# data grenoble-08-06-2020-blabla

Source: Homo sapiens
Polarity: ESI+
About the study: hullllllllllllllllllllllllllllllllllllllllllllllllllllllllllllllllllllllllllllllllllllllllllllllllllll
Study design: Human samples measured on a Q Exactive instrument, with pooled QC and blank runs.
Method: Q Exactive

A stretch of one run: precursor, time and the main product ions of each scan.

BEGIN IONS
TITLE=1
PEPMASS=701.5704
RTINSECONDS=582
60.083 85
71.075 30
86.098 360
98.986 24
104.109 40
125.002 228
184.076 999
701.570 544
END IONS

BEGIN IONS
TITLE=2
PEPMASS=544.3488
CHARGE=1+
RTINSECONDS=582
60.083 94
71.075 34
86.098 379
98.986 22
104.109 51
125.002 228
184.076 999
544.349 674
END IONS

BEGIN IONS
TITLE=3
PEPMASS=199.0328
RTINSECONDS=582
74.098 171
78.999 87
97.010 236
106.994 405
125.005 999
128.953 107
146.964 87
148.021 125
158.005 428
176.016 389
END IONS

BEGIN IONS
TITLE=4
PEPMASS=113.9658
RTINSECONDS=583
68.051 346
72.046 54
72.939 999
86.073 383
90.950 472
91.003 233
100.008 71
104.084 80
108.960 72
113.966 205
END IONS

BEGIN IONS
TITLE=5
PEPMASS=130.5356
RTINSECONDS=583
67.937 77
78.999 123
84.046 482
84.083 702
85.009 297
94.014 55
97.010 999
108.025 234
120.026 371
125.963 63
END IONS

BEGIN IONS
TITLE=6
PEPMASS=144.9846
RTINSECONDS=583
62.931 275
71.051 42
99.046 179
103.958 51
121.968 999
127.041 43
144.985 164
END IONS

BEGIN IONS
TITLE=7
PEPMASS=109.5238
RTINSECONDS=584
72.939 24
78.001 101
86.008 70
87.006 999
96.011 129
END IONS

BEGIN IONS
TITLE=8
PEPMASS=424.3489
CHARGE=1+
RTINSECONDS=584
55.056 65
57.035 31
60.083 128
69.072 76
81.072 42
83.088 49
85.030 982
95.088 33
144.104 32
424.349 999
END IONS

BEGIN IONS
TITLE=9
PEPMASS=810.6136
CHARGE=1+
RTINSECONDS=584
60.083 87
71.075 50
86.098 418
98.986 34
104.109 28
125.002 258
184.076 999
810.612 584
END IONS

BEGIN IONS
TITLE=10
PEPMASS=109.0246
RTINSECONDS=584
75.000 32
77.003 84
78.001 26
86.008 999
87.006 244
89.011 23
95.014 140
96.011 36
98.015 102
109.025 47
END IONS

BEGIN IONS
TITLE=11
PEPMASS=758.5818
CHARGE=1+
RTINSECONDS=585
60.083 82
71.075 34
86.098 367
98.986 29
104.109 22
125.002 226
184.076 999
758.581 629
END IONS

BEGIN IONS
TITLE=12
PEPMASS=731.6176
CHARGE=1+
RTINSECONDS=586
60.083 81
71.075 35
86.098 346
98.986 25
104.109 33
125.002 227
184.076 999
185.080 21
731.619 516
END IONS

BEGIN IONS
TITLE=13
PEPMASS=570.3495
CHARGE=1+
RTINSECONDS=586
58.067 127
59.075 154
60.083 152
86.098 474
104.109 781
125.002 233
184.076 999
256.098 76
312.125 59
570.349 994
END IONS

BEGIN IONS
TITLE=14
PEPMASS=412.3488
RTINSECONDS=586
60.083 133
85.030 999
86.098 162
104.109 103
184.076 127
371.271 181
371.770 57
391.783 76
392.262 61
412.348 790
END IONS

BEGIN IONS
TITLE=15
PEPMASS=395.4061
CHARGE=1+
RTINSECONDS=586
57.072 32
58.067 399
81.072 92
84.083 686
95.088 24
123.119 263
256.267 54
322.315 36
378.380 26
395.406 999
END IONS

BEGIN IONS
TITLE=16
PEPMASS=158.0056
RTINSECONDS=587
55.936 33
78.999 111
97.010 428
106.994 259
112.114 34
120.026 60
125.005 999
130.010 65
148.021 170
END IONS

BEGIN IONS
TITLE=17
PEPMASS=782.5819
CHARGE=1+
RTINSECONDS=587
60.083 87
71.075 41
86.098 410
98.986 34
104.109 25
125.002 255
184.076 999
782.581 666
END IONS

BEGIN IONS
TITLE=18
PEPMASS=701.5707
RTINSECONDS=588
60.083 73
71.075 31
86.098 351
98.986 22
104.109 31
125.002 225
184.076 999
701.570 562
END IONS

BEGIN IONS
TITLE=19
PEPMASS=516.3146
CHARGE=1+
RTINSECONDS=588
60.083 30
69.072 23
71.075 25
81.072 18
86.098 142
104.109 518
146.984 112
311.263 67
457.239 187
516.314 999
END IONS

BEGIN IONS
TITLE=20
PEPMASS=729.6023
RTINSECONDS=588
60.083 72
71.075 35
86.098 364
98.986 25
104.109 38
125.002 217
184.076 999
729.602 529
END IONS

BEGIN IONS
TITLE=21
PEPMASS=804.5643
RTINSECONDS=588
57.072 48
71.075 51
81.072 41
86.098 285
91.056 47
95.088 47
125.002 45
146.984 262
184.076 160
804.564 999
END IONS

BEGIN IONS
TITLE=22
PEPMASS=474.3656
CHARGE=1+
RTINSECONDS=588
60.083 138
67.056 139
79.056 90
81.072 95
85.030 507
91.056 70
93.072 83
95.088 74
119.088 47
474.365 999
END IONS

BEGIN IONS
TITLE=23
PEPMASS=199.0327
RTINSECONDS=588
74.098 171
78.999 97
97.010 223
106.994 415
125.005 999
128.953 110
146.964 131
148.021 132
158.005 471
176.016 393
END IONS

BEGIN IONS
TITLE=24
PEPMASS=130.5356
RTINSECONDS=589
67.937 80
78.999 122
84.046 418
84.083 628
85.009 253
93.039 49
94.014 64
97.010 999
108.025 228
120.026 372
END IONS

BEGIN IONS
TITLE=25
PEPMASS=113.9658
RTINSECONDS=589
68.051 419
72.939 999
83.087 74
86.073 388
90.950 473
91.003 215
100.008 101
104.084 100
108.960 110
113.966 224
END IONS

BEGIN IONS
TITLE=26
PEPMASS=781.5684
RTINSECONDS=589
60.083 64
71.075 57
81.072 47
86.098 434
87.102 50
125.002 200
146.984 198
184.076 748
185.080 74
781.567 999
END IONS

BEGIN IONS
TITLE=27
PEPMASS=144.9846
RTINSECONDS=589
62.931 268
71.051 56
99.046 219
103.958 59
121.968 999
127.041 53
144.985 145
END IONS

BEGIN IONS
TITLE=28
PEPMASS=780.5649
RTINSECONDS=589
57.072 43
60.083 64
71.075 54
81.072 53
86.098 457
95.088 52
125.002 188
146.984 221
184.076 722
780.564 999
END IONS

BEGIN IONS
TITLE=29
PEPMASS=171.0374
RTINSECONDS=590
72.046 622
78.999 156
83.088 161
89.073 695
97.010 963
120.026 501
130.010 441
148.021 999
148.979 312
171.037 149
END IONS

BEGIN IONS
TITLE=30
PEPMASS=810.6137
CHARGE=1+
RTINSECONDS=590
60.083 84
71.075 50
86.098 434
98.986 33
104.109 27
125.002 267
184.076 999
810.612 639
END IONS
